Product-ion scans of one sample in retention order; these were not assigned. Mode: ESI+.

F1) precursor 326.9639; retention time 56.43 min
strong (>30%): 326.9635
weak (<5%): 296.9159 311.9402

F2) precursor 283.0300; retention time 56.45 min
strong (>30%): 266.0187 267.0156
medium (5-30%): 106.9038 252.9969 256.9763 268.0006 268.9977

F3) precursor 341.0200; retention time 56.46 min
strong (>30%): 324.9907
medium (5-30%): 266.2658 281.1240 299.1045 322.2699 323.2405 326.0505
weak (<5%): 267.0522 307.8145 326.7949

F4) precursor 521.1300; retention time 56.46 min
strong (>30%): 505.1798
medium (5-30%): 281.0444 282.0566 283.0519
weak (<5%): 502.5929 503.9518

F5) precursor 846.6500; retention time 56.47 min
strong (>30%): 661.7278 761.7434 787.7456 788.7664
medium (5-30%): 184.1114 562.2416 760.8638 786.7760 808.7397 828.8734

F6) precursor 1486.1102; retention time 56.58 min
strong (>30%): 786.6885
medium (5-30%): 577.6628 601.9840 627.6260 718.7050 749.7366 760.7419
weak (<5%): 628.6298 782.7726 812.8505

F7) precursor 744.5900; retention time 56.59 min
strong (>30%): 184.0677 603.6277
medium (5-30%): 601.6700 602.6818
weak (<5%): 184.8095 604.2516

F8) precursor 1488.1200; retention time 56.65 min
strong (>30%): 578.6395 629.5685 770.5862 786.8073 787.7690 788.8182 884.7213 885.7660 910.7528 911.7759

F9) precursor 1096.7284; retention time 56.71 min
strong (>30%): 1078.8798
medium (5-30%): 592.6781 754.8546 916.7917
weak (<5%): 562.7705 574.7985 610.8172 934.8070 1078.2163 1079.7032

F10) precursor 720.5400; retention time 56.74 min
strong (>30%): 579.6171
medium (5-30%): 184.0467 577.6514 578.6587
weak (<5%): 580.2286

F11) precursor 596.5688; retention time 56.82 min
strong (>30%): 106.9077 184.0728 186.0165 201.8062 284.2556 319.8012 352.3931 395.0011 421.8590 578.5936

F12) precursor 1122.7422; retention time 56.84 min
strong (>30%): 612.5750 633.7109 636.6910 763.8269 948.7727 990.9906 1077.8654 1094.9512 1105.0852 1115.9177

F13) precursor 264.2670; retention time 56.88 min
strong (>30%): 82.0992 133.1558 246.2305
medium (5-30%): 121.0306 135.0535 151.1627 167.1926 204.1494 228.1404 247.2616

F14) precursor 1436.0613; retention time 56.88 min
strong (>30%): 577.6454 578.6332 718.6884 719.6646
weak (<5%): 717.5388

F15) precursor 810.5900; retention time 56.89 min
strong (>30%): 184.0371 750.6484 751.6083
medium (5-30%): 626.6244 627.6996
weak (<5%): 625.7576 749.6130 752.3600

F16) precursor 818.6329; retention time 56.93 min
strong (>30%): 633.6759 800.7540
medium (5-30%): 183.9968 631.6757 632.7338 677.6381 759.7183 760.7570
weak (<5%): 720.7035 801.6449

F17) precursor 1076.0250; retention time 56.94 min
strong (>30%): 498.5302 499.4688 807.2485 1057.9802
medium (5-30%): 500.5131 589.6968 806.5388 1016.0800 1040.1213 1058.9524

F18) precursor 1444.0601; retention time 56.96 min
strong (>30%): 577.6129 718.6324 726.7384
medium (5-30%): 337.2799 390.2652 578.5840 585.6707 603.7012 725.7194 966.9381

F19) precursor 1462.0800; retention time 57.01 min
strong (>30%): 577.5896 603.6040 718.6427 744.5947
weak (<5%): 717.8499 743.2624

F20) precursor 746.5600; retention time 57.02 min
strong (>30%): 605.6750
medium (5-30%): 184.0809 603.6886 604.7302 703.5457

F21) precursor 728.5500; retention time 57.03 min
strong (>30%): 390.3170 391.2958 392.2819
medium (5-30%): 337.2725 338.2825 339.2775 389.3350 709.6410 710.6182
weak (<5%): 388.3300

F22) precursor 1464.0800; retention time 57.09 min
strong (>30%): 577.6484 578.6195 603.6626 604.6296 605.6281 719.6560 744.6672 745.6893 746.6865
medium (5-30%): 718.6145

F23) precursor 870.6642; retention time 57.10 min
strong (>30%): 685.6724 812.7488
medium (5-30%): 184.0790 684.9636 729.8524 807.5004 810.5741 811.7516 852.6146 853.7344

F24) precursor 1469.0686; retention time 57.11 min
strong (>30%): 603.6554 726.6157 744.6046
medium (5-30%): 337.3095 390.3268 992.9534
weak (<5%): 585.5978 604.6689 745.5999 751.6200

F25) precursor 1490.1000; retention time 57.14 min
strong (>30%): 603.5322 604.5354 605.5387
medium (5-30%): 180.0889 184.0732 265.2518 578.5032 989.5765 1263.1677 1469.1141

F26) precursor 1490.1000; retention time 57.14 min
strong (>30%): 603.6322 604.6418 605.6561 744.7015 745.6675 746.6476
medium (5-30%): 743.9755

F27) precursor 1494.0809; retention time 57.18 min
strong (>30%): 603.6450 604.6326 744.6105 745.6902 750.6885 751.6918
medium (5-30%): 390.3301 734.6832 760.7493 993.9260

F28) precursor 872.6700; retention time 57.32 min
strong (>30%): 687.7716 787.7701 854.6943
medium (5-30%): 246.0398 689.7087 786.7963 812.8022 813.7489 814.8826 855.7606

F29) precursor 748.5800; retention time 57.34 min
strong (>30%): 184.0294 605.6500 607.6315 705.5829
medium (5-30%): 604.6835 606.6403
weak (<5%): 184.7916 608.5193 730.7823

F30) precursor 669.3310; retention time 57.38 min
strong (>30%): 295.3062 652.2641
medium (5-30%): 277.2992 340.0505 650.7581
weak (<5%): 295.9865 652.9881

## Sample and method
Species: Homo sapiens
Mass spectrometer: LTQ Orbitrap Velos
Preparation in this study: MPLEx chloroform/methanol extraction; lipid (organic) phase analysed by LC-MS/MS on LTQ Orbitrap Velos, positive mode, HSS T3 column.
Material: primary human airway epithelial cells
Treatment: mock infection
Time: 12 h
Extract: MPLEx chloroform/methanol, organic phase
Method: lipidomics, positive mode, LTQ Orbitrap Velos, HSS T3 column
Data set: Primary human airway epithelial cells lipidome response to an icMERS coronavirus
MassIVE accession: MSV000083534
